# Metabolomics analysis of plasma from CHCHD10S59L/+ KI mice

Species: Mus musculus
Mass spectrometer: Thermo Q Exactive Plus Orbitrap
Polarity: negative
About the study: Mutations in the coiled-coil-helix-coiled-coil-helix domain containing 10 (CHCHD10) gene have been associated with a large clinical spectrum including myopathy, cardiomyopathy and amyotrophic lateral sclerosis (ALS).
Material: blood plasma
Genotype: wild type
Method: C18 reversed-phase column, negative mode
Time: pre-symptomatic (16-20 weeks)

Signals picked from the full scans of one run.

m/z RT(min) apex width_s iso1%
417.263 14.03 3.1e5 3 39
571.343 14.03 2.6e5 2 45
401.291 14.03 1.9e5 3 -
299.260 14.04 3.5e5 3 20
690.400 14.04 2.6e5 12 45
443.302 14.04 1.5e5 2 -
733.412 14.05 2.9e5 4 30
114.989 14.05 2.0e5 8 -
622.335 14.05 2.7e5 7 -
246.887 14.06 1.6e5 21 -
271.228 14.07 5.2e5 22 -
241.217 14.08 2.6e5 3 -
371.176 14.08 1.7e5 2 -
370.146 14.09 2.4e5 2 27
676.420 14.09 1.9e5 5 44
309.206 14.09 1.9e5 3 21
306.920 14.09 1.8e5 18 -
377.193 14.09 1.7e5 3 -
285.208 14.09 5.5e5 3 19
439.163 14.09 1.6e5 2 -
571.290 14.09 4.6e5 22 -
115.933 14.10 2.4e5 2 -
592.363 14.10 1.8e5 10 43
313.239 14.11 3.9e5 3 21
104.953 14.11 1.8e5 28 -
299.223 14.12 3.2e5 3 -
695.435 14.12 2.5e5 6 -
395.221 14.13 4.5e5 2 29
794.446 14.13 3.1e5 5 46
727.461 14.14 5.8e5 6 31
367.265 14.14 1.7e5 2 23
694.431 14.14 5.8e5 7 -
480.310 14.14 2.4e5 5 36
833.532 14.14 1.9e5 5 40
455.302 14.14 1.5e5 3 -
371.221 14.15 3.0e5 2 22
526.352 14.16 5.4e5 11 -
89.023 14.17 8.8e5 13 -
342.873 14.17 1.8e5 15 -
299.260 14.17 6.9e5 3 21
419.317 14.17 6.6e5 3 30
401.292 14.17 2.3e5 2 -
347.221 14.18 9.2e5 2 20
415.209 14.18 7.0e5 3 -
409.192 14.18 4.8e5 3 32
545.166 14.18 2.7e5 3 32
527.356 14.18 1.7e5 9 -
483.196 14.18 4.3e5 2 21
477.179 14.18 4.0e5 2 24
551.184 14.18 2.6e5 2 28
613.154 14.18 2.1e5 3 32
466.167 14.18 1.9e5 3 26
619.172 14.18 1.8e5 3 28
681.142 14.18 1.6e5 3 -
690.436 14.19 3.6e5 5 42
408.162 14.19 2.6e5 3 32
704.416 14.19 2.4e5 7 -
572.293 14.19 1.6e5 10 33
326.271 14.19 1.5e5 4 -
427.164 14.19 2.0e5 3 -
469.318 14.20 1.6e5 3 -
469.402 14.21 2.4e5 3 27
579.400 14.21 2.0e5 3 36
354.302 14.22 4.1e5 3 26
114.933 14.24 7.5e5 9 -
100.925 14.24 4.5e5 9 -
114.989 14.24 2.0e5 10 -
429.302 14.24 1.9e5 3 29
804.577 14.24 1.7e5 15 -
752.473 14.25 1.7e5 5 -
433.333 14.26 8.6e5 3 29
501.321 14.26 2.0e5 3 37
830.593 14.27 2.3e5 20 -
684.411 14.27 1.8e5 6 48
832.608 14.27 1.8e5 21 -
327.255 14.28 2.9e5 2 18
331.123 14.28 1.8e5 12 -
299.920 14.28 1.5e5 35 -
748.478 14.29 1.9e5 3 -
666.400 14.29 1.7e5 5 41
698.427 14.30 6.9e5 5 47
352.286 14.30 2.7e5 3 -
509.397 14.30 2.1e5 3 41
637.393 14.30 4.6e5 6 -
847.548 14.31 2.7e5 4 -
552.368 14.32 2.8e5 8 44
704.376 14.32 2.0e5 5 -
407.248 14.32 1.5e5 46 -
299.223 14.32 2.1e5 5 -
499.413 14.33 3.0e5 2 33
341.307 14.33 1.9e5 2 -
585.359 14.33 2.2e5 2 47
449.376 14.34 2.0e5 3 31
429.302 14.34 2.4e5 3 -
401.310 14.35 2.1e5 18 33
224.129 14.35 2.1e5 6 -
850.547 14.36 5.2e5 9 -
368.318 14.36 4.6e5 5 -
313.239 14.36 2.1e5 4 -
558.334 14.36 6.1e5 6 -
623.377 14.36 1.9e5 5 -
802.562 14.36 1.7e5 23 -
242.176 14.37 2.1e5 2 -
766.309 14.38 3.5e5 6 42
851.550 14.38 2.4e5 8 -
217.952 14.38 2.3e5 11 -
224.185 14.38 2.0e5 9 -
559.337 14.38 1.9e5 4 -
772.326 14.38 8.9e5 6 37
698.322 14.38 5.0e5 5 43
395.278 14.38 4.9e5 3 21
622.374 14.38 4.2e5 12 -
640.294 14.38 3.9e5 6 -
560.330 14.38 1.8e5 5 30
89.023 14.38 8.9e5 7 -
508.341 14.38 7.2e5 6 26
654.309 14.38 5.4e5 6 51
840.313 14.38 4.2e5 6 32
834.297 14.38 2.7e5 5 -
256.156 14.38 2.0e5 13 -
115.907 14.38 2.0e5 3 -
722.463 14.38 1.9e5 5 -
626.322 14.38 1.8e5 5 36
722.297 14.39 1.5e5 5 -
269.188 14.40 1.6e5 9 -
641.296 14.40 1.8e5 5 -
442.167 14.41 4.0e5 7 35
403.164 14.42 4.4e5 4 21
595.171 14.42 2.8e5 3 26
610.392 14.42 1.8e5 2 61
385.191 14.43 1.1e6 3 24
459.196 14.43 1.0e6 3 21
527.183 14.43 5.9e5 3 21
521.167 14.43 5.6e5 3 24
353.164 14.43 2.8e5 3 17
601.444 14.43 2.7e5 2 26
533.456 14.43 2.6e5 2 33
595.426 14.43 2.5e5 2 26
669.431 14.43 2.2e5 2 -
663.158 14.43 1.9e5 4 33
453.179 14.43 7.2e5 3 24
589.154 14.43 3.9e5 4 30
400.156 14.43 2.3e5 5 29
663.414 14.43 1.9e5 3 -
341.270 14.43 1.9e5 3 -
369.214 14.43 1.8e5 3 -
657.141 14.44 2.1e5 5 -
299.223 14.44 1.9e5 2 -
437.201 14.45 1.6e5 4 -
694.431 14.46 3.2e5 7 45
447.333 14.46 2.8e5 2 29
384.162 14.46 3.9e5 7 -
402.302 14.46 3.4e5 3 -
281.143 14.50 2.5e5 11 -
766.309 14.50 2.3e5 7 -
679.440 14.50 1.9e5 5 -
89.023 14.50 8.5e5 7 -
732.447 14.50 1.7e5 7 61
479.375 14.50 1.5e5 3 33
242.176 14.50 4.5e5 3 17
678.436 14.52 4.8e5 6 -
498.931 14.52 4.3e5 11 16
553.460 14.52 1.6e5 2 -
595.382 14.52 1.6e5 10 -
351.255 14.53 1.9e5 2 -
394.333 14.53 1.7e5 3 31
100.925 14.54 5.1e5 16 -
173.926 14.54 4.3e5 6 -
718.431 14.54 2.0e5 11 55
499.365 14.54 1.7e5 3 -
594.378 14.55 4.5e5 9 -
849.535 14.55 1.5e5 13 -
710.463 14.55 3.1e5 5 52
740.474 14.55 2.7e5 6 -
737.142 14.56 3.8e5 56 -
834.553 14.56 1.9e5 5 -
453.272 14.56 2.6e5 3 19
114.989 14.57 2.3e5 17 -
115.932 14.58 2.2e5 2 -
327.255 14.58 2.0e5 3 -
417.224 14.59 9.6e5 2 24
115.907 14.59 3.1e5 3 -
112.972 14.59 1.8e5 3 -
621.187 14.59 1.8e5 3 36
411.207 14.59 7.2e5 3 20
485.212 14.59 5.4e5 3 26
479.195 14.59 5.2e5 3 24
553.199 14.59 4.4e5 2 24
410.177 14.59 3.4e5 5 27
615.170 14.59 3.1e5 3 27
683.157 14.59 1.9e5 3 23
689.175 14.59 1.6e5 3 39
547.182 14.60 3.4e5 3 27
468.183 14.60 2.9e5 4 41
429.179 14.60 2.6e5 3 -
426.172 14.60 1.7e5 3 21
724.442 14.60 2.9e5 5 44
751.145 14.60 1.8e5 3 -
89.023 14.61 8.0e5 13 -
361.167 14.62 9.8e5 20 -
295.175 14.62 4.5e5 22 23
760.440 14.62 3.0e5 6 -
513.428 14.63 1.5e5 2 -
848.531 14.63 3.0e5 13 -
429.155 14.63 2.9e5 20 -
100.932 14.68 6.0e5 1 -
833.541 14.68 2.0e5 4 -
802.562 14.69 2.3e5 33 -
362.171 14.69 1.7e5 19 -
497.142 14.69 1.7e5 9 -
833.612 14.70 1.7e5 7 -
832.537 14.71 3.3e5 12 -
754.489 14.72 8.7e5 6 49
736.139 14.72 6.7e5 56 -
100.925 14.72 5.1e5 2 9
722.462 14.72 4.0e5 5 30
830.593 14.72 2.8e5 34 56
832.608 14.72 2.5e5 34 -
146.997 14.72 2.2e5 11 -
260.917 14.72 1.7e5 17 -
822.476 14.72 1.5e5 5 -
114.989 14.72 1.8e5 3 -
159.946 14.72 1.7e5 26 -
582.379 14.76 4.1e5 12 -
395.242 14.76 1.6e5 2 28
732.448 14.76 1.5e5 7 45
115.932 14.77 3.2e5 3 -
341.180 14.77 1.8e5 18 -
112.997 14.77 1.5e5 3 -
381.226 14.78 1.6e5 3 -
313.239 14.78 9.9e5 3 21
131.943 14.80 1.1e6 3 -
835.558 14.80 2.2e5 5 -
834.552 14.81 4.5e5 6 -
866.578 14.81 2.6e5 18 -
173.925 14.82 5.5e5 26 -
382.333 14.83 2.2e5 2 -
467.287 14.83 2.6e5 2 28
407.317 14.84 2.0e5 4 39
433.334 14.85 3.0e5 4 28
115.907 14.86 2.7e5 2 -
97.930 14.87 2.2e5 24 -
850.546 14.87 2.5e5 9 53
114.989 14.88 2.2e5 9 -
104.953 14.88 1.8e5 6 -
194.924 14.89 1.5e5 43 -
89.023 14.89 8.7e5 11 -
353.270 14.92 3.5e5 3 32
114.989 14.92 2.1e5 2 -
830.521 14.93 3.5e5 9 -
339.254 14.93 2.2e5 3 32
804.577 14.93 1.7e5 33 51
355.322 14.94 7.5e5 3 26
396.349 14.94 2.1e5 3 30
597.306 14.94 1.8e5 21 46
423.310 14.94 1.5e5 2 31
97.930 14.94 2.2e5 7 -
380.318 14.94 1.7e5 2 -
831.524 14.95 1.8e5 8 -
114.989 14.95 2.4e5 3 -
718.857 14.96 3.1e5 22 -
114.933 14.96 6.2e5 13 -
89.023 15.02 7.4e5 10 5
465.305 15.02 2.3e5 19 -
712.840 15.02 1.7e5 24 -
786.844 15.02 1.7e5 11 -
430.333 15.05 1.7e5 2 33
449.295 15.06 1.6e5 4 40
419.240 15.06 7.8e5 4 -
413.223 15.06 6.5e5 4 22
412.193 15.06 3.0e5 6 35
481.210 15.06 4.7e5 4 28
617.186 15.06 4.0e5 4 35
428.188 15.06 3.4e5 4 31
102.956 15.07 5.2e5 77 -
84.989 15.07 4.1e5 145 -
549.198 15.07 4.0e5 4 31
623.202 15.07 3.4e5 4 26
112.972 15.07 1.9e5 3 -
759.178 15.07 1.7e5 4 37
555.215 15.07 4.8e5 4 30
691.190 15.07 2.5e5 4 30
104.953 15.07 1.9e5 20 -
420.243 15.07 1.8e5 3 -
487.227 15.08 5.3e5 4 31
431.195 15.08 3.8e5 4 26
381.195 15.08 1.8e5 4 -
470.198 15.08 4.7e5 5 -
685.173 15.08 2.8e5 5 -
753.161 15.08 2.6e5 5 -
114.989 15.08 2.0e5 7 -
456.219 15.08 1.5e5 7 34
515.122 15.09 2.3e5 9 -
114.933 15.10 5.8e5 9 -
471.201 15.10 1.7e5 5 -
100.932 15.10 7.7e5 1 -
448.138 15.10 2.9e5 13 16
115.932 15.10 2.2e5 4 -
653.303 15.11 6.7e5 22 -
499.253 15.11 2.9e5 2 37
429.214 15.11 2.4e5 4 29
114.989 15.11 2.1e5 3 -
224.129 15.11 1.5e5 6 -
281.143 15.12 1.7e5 8 -
375.294 15.12 3.6e5 6 35
89.023 15.15 7.3e5 1 -
114.989 15.15 1.6e5 1 -
636.351 15.15 2.6e5 6 -
830.593 15.15 2.0e5 5 -
596.394 15.15 1.9e5 5 -
832.605 15.15 1.8e5 3 56
117.018 15.16 2.1e5 3 -
465.305 15.16 2.2e5 4 31
309.281 15.18 1.6e5 4 -
97.930 15.19 2.4e5 19 -
342.873 15.19 1.6e5 18 -
114.989 15.19 2.1e5 7 -
101.923 15.19 1.6e5 22 -
383.190 15.20 5.4e5 2 22
100.925 15.20 5.4e5 29 -
134.894 15.20 3.7e5 2 -
145.924 15.20 3.0e5 2 17
409.206 15.20 3.0e5 2 37
133.923 15.20 2.7e5 4 -
115.887 15.20 1.8e5 3 -
114.933 15.20 5.9e5 5 -
110.975 15.20 1.6e5 14 -
92.928 15.21 1.7e5 19 -
89.023 15.23 8.6e5 10 5
860.568 15.23 4.9e5 6 -
580.340 15.23 2.5e5 2 -
327.181 15.23 1.7e5 16 -
724.456 15.24 2.4e5 2 54
861.573 15.24 2.0e5 5 -
114.933 15.26 4.9e5 2 -
100.932 15.27 5.6e5 2 -
862.585 15.28 2.5e5 6 44
393.172 15.29 3.4e5 25 22
559.365 15.29 1.8e5 2 31
131.034 15.30 6.2e5 3 10
479.302 15.31 1.9e5 9 -
326.188 15.33 6.3e5 39 -
237.117 15.33 4.1e5 17 -
130.983 15.34 1.7e5 13 -
100.925 15.36 5.0e5 9 -
858.552 15.37 6.6e5 11 -
355.286 15.37 5.7e5 3 30
664.066 15.37 2.4e5 44 -
859.558 15.39 2.9e5 10 -
832.606 15.41 2.1e5 16 -
341.270 15.41 5.5e5 2 18
802.562 15.41 2.3e5 17 -
100.925 15.45 4.1e5 1 -
830.593 15.45 2.3e5 32 -
383.354 15.45 4.3e5 3 27
89.023 15.47 6.9e5 23 -
668.065 15.47 5.1e5 52 -
115.907 15.48 4.1e5 4 -
97.930 15.48 2.0e5 6 -
114.989 15.48 2.0e5 3 -
130.928 15.48 1.5e5 5 -
114.933 15.49 5.0e5 22 -
100.925 15.52 4.8e5 14 -
114.989 15.52 2.0e5 2 -
114.989 15.56 2.2e5 2 -
114.989 15.58 1.7e5 1 -
864.591 15.58 2.4e5 7 25
146.960 15.58 5.0e5 23 -
75.007 15.59 1.7e5 29 -
844.573 15.59 2.8e5 7 47
115.932 15.60 2.7e5 2 -
114.989 15.60 2.2e5 3 -
112.997 15.60 1.7e5 2 -
417.341 15.61 3.9e5 27 -
362.238 15.62 1.9e5 25 -
804.577 15.62 1.6e5 44 -
114.989 15.66 1.8e5 2 -
667.480 15.66 1.7e5 5 -
92.928 15.66 1.7e5 37 -
71.012 15.66 1.6e5 27 -
146.923 15.68 1.7e5 9 -
472.232 15.70 1.8e5 14 -
114.989 15.71 1.6e5 4 -
443.230 15.71 1.5e5 15 -
89.023 15.72 6.3e5 5 5
537.387 15.76 1.7e5 21 -
114.989 15.77 1.9e5 3 -
603.374 15.78 3.0e5 27 39
621.438 15.78 5.8e5 2 39
114.989 15.79 1.7e5 1 -
114.989 15.81 1.8e5 1 -
114.989 15.84 2.0e5 3 -
100.932 15.85 5.1e5 1 -
269.213 15.85 3.7e5 20 26
146.923 15.85 1.7e5 12 -
100.925 15.86 5.0e5 18 -
114.989 15.86 2.0e5 2 -
338.210 15.87 3.6e5 30 -
842.557 15.87 2.5e5 12 57
405.194 15.88 2.8e5 26 -
